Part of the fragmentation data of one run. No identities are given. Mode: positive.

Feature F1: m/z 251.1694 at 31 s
mz,Abund
232.1545,1000
233.1578,349
176.0919,176
214.1439,140
88.1122,129
182.1177,90
251.1707,71
234.1595,55
215.1475,47

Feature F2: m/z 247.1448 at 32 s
mz,Abund
247.1443,1000
190.1102,127
124.0871,39
202.0976,17
191.1166,14
147.0142,11
189.0252,11
189.1020,10
84.9598,9
229.0363,8
176.0965,6
175.0890,6
204.1163,6
88.1130,6
224.9319,6
85.0294,6
127.0405,5
129.0046,5

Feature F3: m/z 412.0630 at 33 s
mz,Abund
384.0611,1000
219.0181,517
237.0286,484
240.0219,240
385.0645,217
366.0598,165
348.0409,162
318.0048,153
234.9901,142
157.0500,141
386.0470,135
275.9995,117
396.0612,111
98.9768,108
221.9887,104
128.9878,97
239.9978,96
352.0674,88
148.0415,79
264.0220,78
232.1584,74
250.0342,70

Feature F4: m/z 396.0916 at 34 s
mz,Abund
237.0283,1000
231.0479,778
219.0179,767
396.0970,636
98.9754,211
185.0419,182
128.9861,136
368.0651,130
116.9860,112
233.0302,109
110.9753,102
146.9965,91
224.0232,85
266.0326,80
374.0376,79
370.0440,77
232.0513,77
84.9597,76
201.0095,65
170.9967,64
242.0333,63
189.0094,60

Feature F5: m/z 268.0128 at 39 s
mz,Abund
263.0075,1000
244.9969,853
173.0123,732
219.0180,668
130.9820,658
186.9917,431
180.0117,407
201.0073,365
155.0016,354
205.0023,273
116.9663,266
196.9925,210
136.0619,173
164.0168,169
226.0563,169
237.0287,163
175.0304,151
250.9666,148
182.9994,134
158.9966,130
157.0348,124
264.0153,109

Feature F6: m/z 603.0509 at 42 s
mz,Abund
263.0073,1000
244.9970,743
219.0179,645
201.0076,402
281.1495,354
415.0195,331
173.0149,164
237.0314,148
264.0143,143
186.9938,130
416.0291,77
152.0582,62
205.0035,48
161.0127,47
155.0033,46
182.9994,43

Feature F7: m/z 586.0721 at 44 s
mz,Abund
406.0086,1000
226.0025,386
280.0145,364
256.0138,345
240.0174,305
263.0115,277
219.0209,268
258.0327,245
298.0274,244
136.0636,222
244.0176,217
407.0212,209
245.0006,188
237.0317,178
212.0259,174
201.0094,101
274.0267,99
287.0114,88
362.0235,81
380.0334,79
98.9762,78
253.9997,74

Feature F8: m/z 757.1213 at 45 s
mz,Abund
280.0126,1000
298.0232,631
265.9974,575
256.0128,572
457.0192,476
226.0024,382
240.0182,366
258.0282,274
268.0133,268
401.0380,238
238.0027,234
247.9910,232
475.0322,216
577.0607,215
417.0231,208
244.0130,205
359.0222,200
322.0232,197
399.0138,189
254.0019,146
262.0069,138
198.0106,133

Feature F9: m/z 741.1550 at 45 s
mz,Abund
382.0753,1000
185.0422,573
231.0479,326
383.0786,196
282.0460,196
264.0359,190
203.0527,166
437.0410,105
280.0172,88
268.0125,68
561.0822,50
419.0419,47
262.0242,45
298.0288,45
186.0485,42
265.0408,40

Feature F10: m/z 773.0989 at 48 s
mz,Abund
195.9694,1000
234.9902,873
277.9749,828
225.9800,789
252.9668,766
253.9738,645
413.0079,487
241.9742,483
251.9630,478
235.9647,462
295.9848,411
346.9964,397
374.9995,352
223.9640,351
216.9801,350
158.9764,340
167.9743,338
207.9695,334
269.9699,322
414.0098,285
368.0067,254
265.9793,248

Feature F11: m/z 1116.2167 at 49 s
mz,Abund
280.0126,1000
577.0619,563
298.0232,556
265.9968,515
256.0124,425
457.0178,372
240.0178,308
401.0291,260
226.0025,259
238.0027,195
258.0285,193
268.0140,191
247.9907,190
475.0293,168
359.0265,162
578.0633,160
417.0226,160
322.0222,154
244.0124,152
399.0139,147
262.0020,144
198.0104,128

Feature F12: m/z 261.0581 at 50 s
mz,Abund
261.0581,1000
229.0322,257
256.0305,87
86.0975,66
228.0359,64
238.0198,63
243.0515,42
84.9607,41
202.1008,34
230.0387,33
237.9108,28
229.0114,19
230.1068,17
258.0324,17
169.0124,16
130.0878,16
254.0004,14
95.0501,12
242.1046,11
182.0325,11
240.0197,11
201.0394,11

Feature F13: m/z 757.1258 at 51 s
mz,Abund
280.0125,1000
265.9971,525
256.0128,510
298.0229,501
240.0180,426
226.0023,416
457.0192,377
258.0284,273
244.0130,257
268.0129,245
238.0022,221
475.0297,217
401.0289,207
247.9865,173
322.0241,172
417.0244,166
399.0128,157
262.0063,156
359.0215,137
577.0616,135
198.0104,130
296.0091,127

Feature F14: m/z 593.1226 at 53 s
mz,Abund
382.0750,1000
185.0423,685
231.0477,418
203.0527,200
383.0784,192
186.0462,51

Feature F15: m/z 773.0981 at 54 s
mz,Abund
195.9692,1000
234.9902,983
277.9742,802
252.9665,782
225.9799,671
251.9589,617
241.9747,600
253.9739,566
413.0053,566
235.9641,533
295.9853,493
167.9743,442
158.9742,410
346.9964,399
269.9691,399
374.9987,395
265.9745,348
207.9690,329
430.9806,328
414.0099,323
398.0172,299
223.9648,296

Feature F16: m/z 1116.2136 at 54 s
mz,Abund
280.0126,1000
298.0232,641
577.0627,625
457.0201,530
265.9975,525
256.0169,382
401.0367,304
240.0182,294
226.0028,281
475.0298,233
417.0234,212
258.0281,211
322.0244,208
244.0135,199
238.0025,175
399.0123,175
268.0164,166
338.0238,159
247.9906,159
262.0057,158
359.0252,154
296.0122,153

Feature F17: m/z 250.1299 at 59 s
mz,Abund
136.0620,1000
232.9287,144
232.1549,132
84.9607,71
105.0703,68
228.9180,62
200.9220,61
104.1081,55
137.0661,53
210.9540,52
97.0659,44

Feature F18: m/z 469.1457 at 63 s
mz,Abund
140.0684,1000
138.0550,398
166.0501,235
258.0762,154
196.0629,101
346.0992,97
208.0636,94
152.0725,84
290.1035,68
110.0609,62
230.0845,52
378.1236,49
203.0729,43
276.0887,43

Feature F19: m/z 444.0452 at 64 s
mz,Abund
163.0392,1000
256.0125,877
280.0117,522
240.0221,482
338.0178,381
296.0072,380
314.0185,365
274.0282,351
298.0229,310
258.0294,297
356.0359,248
278.0014,196
238.0044,99
284.9914,98
359.0352,86
353.0195,73
279.9847,71
91.0582,69
399.0211,62
145.0302,54
406.9664,51
339.0312,49

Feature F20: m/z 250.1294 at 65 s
mz,Abund
136.0620,1000
232.1545,440
232.9286,280
176.0918,167
228.9176,165
104.1071,158
84.9598,158
200.9185,145
210.9515,135
121.0664,113
233.1632,86
218.9319,80
158.9292,64
163.0409,42

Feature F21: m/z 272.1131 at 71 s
mz,Abund
232.9284,1000
250.9388,612
84.9599,416
204.9336,315
272.1125,278
150.0551,232
132.0444,203
192.9106,185
218.0815,176
176.9389,168
222.9440,133
214.9173,132
158.9299,128
210.9244,109
248.9048,109
125.0725,109
223.1478,105
266.9150,93
85.0294,80
102.9713,70
186.9240,59
220.9072,48

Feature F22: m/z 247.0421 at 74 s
mz,Abund
124.0871,1000
247.0426,735
224.9318,209
192.9134,199
100.1129,180
109.0659,147
84.9603,122
229.0343,119
210.9234,80
230.1408,72
194.0470,65
139.0643,59
130.0515,57
205.9923,56
125.0917,51
220.9087,48

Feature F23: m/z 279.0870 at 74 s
mz,Abund
149.0238,1000
228.9136,734
200.9192,592
219.0607,428
234.9653,428
218.9328,392
84.9607,381
216.9541,376
256.9127,345
204.0469,341
237.9111,262
274.9214,250
80.9486,150
124.0875,120
109.1025,110
120.0820,108
156.0123,103
220.0634,103
246.9268,101
256.8875,98
81.0705,94
117.0710,94

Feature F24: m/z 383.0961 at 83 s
mz,Abund
185.0422,1000
323.0878,752
221.0459,398
324.0957,213
166.0517,108
338.0909,92
138.0560,82
193.0143,58
224.7932,54
111.0287,52
250.9435,51
112.0553,48
86.8988,47

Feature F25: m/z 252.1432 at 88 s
mz,Abund
136.0618,1000
234.1388,359
104.1071,244
228.9138,218
84.9606,170
200.9224,131
210.9532,125
218.9330,119
180.1033,98
246.9279,94
177.0557,65
230.9120,61
228.9643,61
234.1145,55
197.1190,50
248.9229,49
164.0723,48
236.1310,47
117.0580,45
163.0772,44
164.0184,44
230.9606,41

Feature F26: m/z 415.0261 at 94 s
mz,Abund
132.9874,1000
163.0392,762
234.9823,310
119.0095,303
225.0166,124
103.0141,114
283.0220,112
235.1109,72
86.0971,68
155.0098,67
166.0512,60
145.0298,57
168.0317,54
150.0570,54
172.9847,53
164.0445,51
305.0310,50
97.0294,49
162.9999,49
127.0408,46
86.0610,46
144.9889,41

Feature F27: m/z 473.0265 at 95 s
mz,Abund
163.0392,1000
255.0172,636
237.0073,391
273.0287,389
218.9992,81
238.0134,80
277.0022,77
321.0298,73
145.0296,66
236.8600,63
234.0629,62
304.0706,56
256.0233,54
116.8476,50
75.9486,46

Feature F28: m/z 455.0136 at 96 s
mz,Abund
255.0177,1000
237.0071,992
273.0279,751
163.0391,507
219.0006,174
339.0403,140
256.0211,140
238.0137,100
321.0327,91
274.0355,85
138.0566,80
166.0520,77
236.9856,58
158.9979,56
254.9933,49

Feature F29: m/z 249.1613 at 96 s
mz,Abund
249.1597,1000
136.1122,900
232.1540,190
180.1042,150
84.9608,140
111.0454,137
232.9311,127
137.1171,126
178.0890,117
191.0728,116
226.9259,44
124.0879,43
86.0972,40
136.0627,38

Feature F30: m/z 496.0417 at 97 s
mz,Abund
255.0176,1000
237.0073,775
273.0280,737
163.0389,319
321.0280,238
339.0399,193
256.0265,146
219.0003,142
238.0125,93
274.0351,52
158.9976,42
202.9888,41
340.0482,41
262.0743,40

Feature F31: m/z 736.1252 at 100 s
mz,Abund
366.0801,1000
395.1317,355
410.1058,222
367.0833,176
185.0448,113
231.0115,85
245.0632,76
350.0839,67
163.0410,61
366.0392,40

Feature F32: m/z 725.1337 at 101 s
mz,Abund
443.0399,1000
425.0292,883
240.0180,653
250.0022,469
545.0715,430
210.0074,413
385.0347,397
222.0076,305
485.0505,296
231.9918,295
84.9598,277
444.0429,247
224.0232,232
264.0177,212
403.0456,209
280.0129,194
238.0019,185
426.0321,181
228.0183,173
298.0230,172
194.0126,165
367.0237,163

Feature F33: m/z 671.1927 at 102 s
mz,Abund
148.0394,1000
166.0500,507
164.0343,362
182.0450,123
120.0445,112
149.0429,91
366.0804,59
167.0535,45

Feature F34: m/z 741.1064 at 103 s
mz,Abund
397.0098,1000
234.9903,867
209.9850,828
225.9799,799
237.9800,757
151.9795,737
398.9990,716
236.9718,678
261.9794,625
398.0152,588
207.9692,582
279.9904,554
235.9644,542
219.9693,512
343.0014,498
382.0220,455
191.9743,407
158.9742,369
287.0110,360
253.9743,351
147.0442,341
273.9846,301

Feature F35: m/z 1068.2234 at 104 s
mz,Abund
545.0715,1000
443.0400,945
425.0290,680
240.0182,414
250.0022,399
385.0350,366
485.0502,314
210.0074,251
546.0734,238
231.9917,228
444.0425,222
403.0451,205
222.0112,198
264.0177,195
426.0320,175
367.0244,170
224.0267,140
84.9599,140
280.0131,140
238.0027,133
563.0811,122
298.0229,120

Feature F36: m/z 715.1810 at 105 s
mz,Abund
164.0344,1000
147.0442,698
182.0449,529
165.0379,85
148.0474,69
183.0487,45

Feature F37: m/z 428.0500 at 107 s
mz,Abund
240.0181,1000
298.0233,423
322.0234,370
280.0126,351
258.0281,241
340.0348,218
222.0076,210
249.1236,202
264.0184,178
224.0232,163
242.0351,113
282.0285,111
267.1419,107
100.0758,102
84.9606,92
267.1288,91
241.0247,85
281.0196,61
299.0317,58
231.1159,55
323.0305,53
252.0206,53

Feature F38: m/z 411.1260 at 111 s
mz,Abund
411.1313,1000
249.1099,648
203.0528,503
250.1131,90
231.0998,85
295.1694,56
215.1314,56
85.0293,42
204.0586,33

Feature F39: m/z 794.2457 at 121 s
mz,Abund
224.0555,1000
196.0605,614
242.0659,503
194.0449,183
166.0500,167
225.0593,137
212.0554,109
181.0370,103
197.0638,63
243.0692,62
153.0545,43

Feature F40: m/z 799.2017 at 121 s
mz,Abund
426.1009,1000
185.0422,829
231.0477,466
427.1042,215
203.0527,178
396.0904,142
191.0553,138
209.9848,64
186.0457,50
166.0500,42
232.0512,41

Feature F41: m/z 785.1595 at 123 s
mz,Abund
294.0283,1000
177.0548,775
312.0386,751
280.0128,741
270.0282,734
485.0497,695
254.0334,678
240.0180,625
282.0278,489
272.0441,445
258.0283,426
262.0021,409
429.0609,363
252.0179,296
387.0504,294
84.9599,285
277.9970,253
185.0423,250
503.0612,241
194.0128,211
212.0231,195
369.0384,185

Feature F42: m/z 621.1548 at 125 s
mz,Abund
185.0422,1000
396.0905,728
231.0477,616
203.0526,193
287.0547,167
397.0935,138
140.0702,85
487.2153,74
186.0483,72
232.0515,52
216.0271,48
379.0881,46
185.0190,44
150.0553,41

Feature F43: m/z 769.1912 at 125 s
mz,Abund
185.0422,1000
396.0904,916
231.0477,708
203.0528,197
397.1005,163
305.0104,132
329.0546,127
371.0646,103
465.0717,102
333.0064,100
219.0179,97
294.0332,86
186.0480,79
312.0428,75
546.1013,71
98.9764,69
296.0659,68
237.0324,67
185.0177,65
232.0542,57
216.0301,55
462.0575,52

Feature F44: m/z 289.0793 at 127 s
mz,Abund
84.9599,1000
248.0529,750
268.0126,500
286.0231,226
102.9703,176
161.0212,153
136.0395,141
154.0499,136
249.0562,119
240.0181,114
224.0232,110
258.0284,89
242.0336,86
120.9809,60
178.0500,56
250.0019,55
83.0107,48
270.0285,46
208.9995,41

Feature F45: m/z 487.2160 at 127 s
mz,Abund
487.2154,1000
465.0724,637
216.0273,536
447.0615,425
254.0240,187
198.0341,168
84.9599,159
391.0718,140
373.0621,133
317.0713,129
466.0751,126
166.0502,109
448.0654,82
113.0597,79
226.0293,71
238.0036,69
199.0422,66
345.0667,62
329.0717,61
140.0722,59
86.0965,39
228.0182,39

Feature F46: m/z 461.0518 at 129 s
mz,Abund
84.9599,1000
224.0233,860
277.9970,745
240.0180,636
296.0074,533
242.0339,502
258.0284,468
194.0128,262
166.0500,238
212.0232,238
102.9704,224
208.9997,217
215.0226,177
228.0182,168
268.0128,162
387.0505,154
214.0181,136
279.0002,124
241.0281,121
250.0067,92
227.0134,88
120.9809,87

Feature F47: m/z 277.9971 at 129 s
mz,Abund
84.9599,1000
102.9704,231
86.0966,179
120.9809,100
277.9967,51

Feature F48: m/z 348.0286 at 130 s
mz,Abund
209.9850,1000
255.9903,376
239.9961,373
265.9745,349
181.9900,296
307.0007,220
237.9798,194
221.9852,175
151.9795,139
212.0011,128
325.0115,123
212.9854,114
210.9878,105
283.9849,101
243.9738,96
285.9855,96
164.0343,95
225.9798,91
128.9634,86
90.9478,71
230.9955,64
95.0492,63

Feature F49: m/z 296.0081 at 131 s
mz,Abund
84.9599,1000
256.0197,363
296.0075,236
102.9703,221
200.0299,128
277.9971,103
120.9810,83
274.0301,79
232.9284,68
246.0359,40

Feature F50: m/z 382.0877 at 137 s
mz,Abund
134.0602,1000
382.0901,293
220.0585,124
135.0638,90
127.0393,43

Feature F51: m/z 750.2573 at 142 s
mz,Abund
379.0878,1000
363.1418,775
185.0421,310
231.0479,281
380.0915,210
364.1461,173
410.1050,151
169.0473,126
203.0529,97
157.0476,92
166.0501,86
97.0273,83
113.0221,80
141.0537,78
127.0383,72
96.0192,69
95.0114,68
125.0227,56
128.0458,54
379.0436,51
186.0508,51
411.1170,49

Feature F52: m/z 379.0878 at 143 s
mz,Abund
169.0473,1000
97.0261,590
141.0523,562
113.0210,547
95.0104,486
127.0367,464
157.0474,460
125.0210,406
96.0183,391
83.0105,201
379.0879,196
139.0367,129
216.0269,110
111.0419,98
155.0316,87
128.0451,86
107.0105,85
218.0412,78
185.0421,71
151.0368,71
200.0322,70
110.0341,67

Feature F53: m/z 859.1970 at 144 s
mz,Abund
219.0178,1000
237.0283,892
247.0125,830
265.0229,682
441.0582,565
294.0282,361
84.9598,349
304.0124,307
268.0126,288
98.9753,272
128.9860,245
161.0123,230
395.0525,219
170.9966,192
201.0069,189
158.9968,188
312.0390,188
184.0042,185
162.9916,180
144.9825,167
116.9873,161
177.0076,160

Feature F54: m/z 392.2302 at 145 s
mz,Abund
360.2036,1000
361.2066,257
392.2301,187
149.0236,137
136.0620,90

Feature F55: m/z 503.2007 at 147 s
mz,Abund
137.0599,1000
311.1273,312
175.0755,298
279.1015,205
251.1067,196
161.0599,160
431.1887,130
187.0756,126
291.1013,105
323.1269,102
429.2093,98
138.0632,89
342.2274,80
280.1052,68
312.1310,67
292.1068,64
85.0286,61
247.0750,58
341.1588,58
219.0808,56
199.0759,56
166.0494,45

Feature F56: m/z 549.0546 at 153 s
mz,Abund
377.0182,1000
503.0496,288
395.0287,240
378.0217,183
359.0074,128
504.0530,90
521.0612,66
396.0325,43
445.0525,40

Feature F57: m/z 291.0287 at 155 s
mz,Abund
84.9599,1000
268.0128,511
261.0338,300
286.0232,227
102.9704,196
270.0395,130
240.0178,84
120.9824,77
97.0285,73
258.0283,69
128.9860,59
269.0208,58
98.9754,47
237.0273,44

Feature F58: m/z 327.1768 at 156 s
mz,Abund
147.0442,1000
327.1773,899
136.0775,62
148.0492,58
249.0952,57
119.0506,47

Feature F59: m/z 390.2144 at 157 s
mz,Abund
390.2141,1000
149.0235,487
166.0501,157
194.0450,156
136.0619,106
167.0363,61
212.0554,39

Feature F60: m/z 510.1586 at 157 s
mz,Abund
379.0878,1000
380.0942,640
200.0320,379
169.0475,245
299.1091,183
113.0223,181
127.0369,178
302.0987,170
141.0525,153
96.0182,147
197.1287,146
137.0597,121
381.0980,118
95.0104,117
97.0262,113
157.0493,109
185.0447,99
189.0937,98
188.0345,97
125.0225,97
201.0389,71
83.0112,59

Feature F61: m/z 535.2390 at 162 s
mz,Abund
431.1888,1000
503.2184,474
432.1918,257
339.0863,252
434.1599,241
287.0543,240
299.0586,175
504.2207,168
177.0550,149
166.0503,106
165.1391,94
340.0888,81
363.0327,80
362.0273,78
435.1611,76
365.1023,75
489.0671,65
365.0234,63
361.0300,54
288.0625,49
177.0350,48
535.2418,46

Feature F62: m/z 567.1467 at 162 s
mz,Abund
166.0500,1000
138.0550,382
194.0449,240
110.0602,119
167.0535,98
122.0601,45
127.0390,43

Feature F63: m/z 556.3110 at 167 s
mz,Abund
556.3104,1000
140.0701,111
166.0515,57
85.0292,29
469.2119,24
201.0391,21
195.0529,21
227.1279,19
283.8845,19
209.0847,18
415.8264,18
127.0402,18
381.3834,18
283.1310,18
468.8470,18

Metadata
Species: Zea mays
Instrument: Q-Exactive
Preparation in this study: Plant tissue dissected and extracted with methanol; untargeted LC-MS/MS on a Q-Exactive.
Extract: methanol
Material: corn plant tissue
Treatment: untreated control
Data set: Corn-Bacillus Interaction V
Repository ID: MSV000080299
